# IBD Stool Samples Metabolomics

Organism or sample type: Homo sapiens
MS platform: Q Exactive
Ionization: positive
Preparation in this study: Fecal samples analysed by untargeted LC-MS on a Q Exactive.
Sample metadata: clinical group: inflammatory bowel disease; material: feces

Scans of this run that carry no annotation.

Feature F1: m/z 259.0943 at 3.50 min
52.979[4]
85.029[5]
86.096[5]
86.996[6]
91.888[5]
91.890[11]
105.052[5]
107.086[6]
121.101[5]
131.086[6]
134.045[6]
259.094[100]

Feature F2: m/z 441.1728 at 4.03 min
91.054[3]
117.070[4]
126.022[3]
151.076[6]
165.091[6]
196.113[11]
252.138[100]
253.142[16]

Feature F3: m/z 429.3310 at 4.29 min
107.086[3]
160.120[3]
213.164[3]
214.167[4]
215.171[3]
230.121[5]
246.157[3]
247.159[3]
321.249[4]
339.259[7]
355.263[16]
356.267[14]
357.270[100]
358.273[20]
373.274[3]
374.277[3]
375.280[30]
376.283[7]

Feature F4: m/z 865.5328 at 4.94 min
80.948[100]
82.945[11]
473.241[11]
473.324[4]
474.242[3]

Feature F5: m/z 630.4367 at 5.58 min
88.106[5]
112.868[5]
127.866[5]
143.187[5]
159.117[9]
160.928[5]
183.162[5]
213.164[8]
266.998[6]
309.231[6]
352.155[6]
355.263[100]
356.267[31]
357.985[6]
373.274[18]
406.827[6]
464.849[6]
468.157[6]

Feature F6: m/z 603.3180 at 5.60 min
57.067[4]
74.929[4]
91.889[9]
91.891[4]
109.902[4]
166.865[5]
180.102[20]
236.852[5]
286.181[4]
303.170[7]
313.155[100]
313.681[5]
314.158[22]
393.043[5]
395.877[5]
479.237[7]
521.755[6]
526.300[6]

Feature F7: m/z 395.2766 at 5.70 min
59.072[5]
77.898[6]
89.060[7]
91.889[12]
91.891[7]
119.086[6]
125.060[6]
146.943[6]
172.925[6]
200.965[6]
210.071[6]
242.159[6]
283.340[8]
391.450[7]
395.277[100]

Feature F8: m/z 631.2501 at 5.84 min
68.036[4]
91.889[4]
112.069[5]
137.869[4]
206.034[4]
210.050[16]
211.058[14]
212.066[14]
218.781[4]
224.066[100]
275.768[4]
322.047[5]
333.119[83]
334.122[15]
335.135[5]
345.119[28]
606.652[4]

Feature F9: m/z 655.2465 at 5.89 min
67.006[6]
82.022[7]
91.888[16]
143.048[7]
143.118[10]
165.091[100]
166.095[13]
211.058[7]
212.066[13]
224.066[67]
257.065[8]
292.862[8]
305.286[8]
329.123[8]
335.134[25]
337.828[8]
340.419[7]
511.328[10]

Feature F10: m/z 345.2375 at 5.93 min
67.055[4]
69.070[2]
80.948[2]
81.070[3]
90.977[3]
91.888[2]
91.891[2]
95.049[2]
95.086[3]
107.086[3]
119.086[5]
138.971[2]
165.091[2]
262.747[2]
264.203[2]
270.009[2]
277.216[2]
345.238[100]

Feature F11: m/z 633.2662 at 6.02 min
64.987[5]
90.977[8]
91.889[12]
111.017[6]
209.896[7]
211.058[16]
212.066[16]
224.066[96]
225.069[11]
226.952[15]
246.049[7]
276.698[6]
312.737[6]
335.134[100]
336.138[12]
347.135[16]
362.422[6]

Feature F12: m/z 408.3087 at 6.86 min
81.019[100]
89.060[10]
94.026[35]
108.042[8]
122.058[7]
133.086[4]
136.074[8]
150.089[14]
164.105[11]
178.121[11]
192.137[11]
195.123[6]
206.152[12]
221.175[21]
236.162[8]
250.178[76]
251.181[9]
266.173[19]
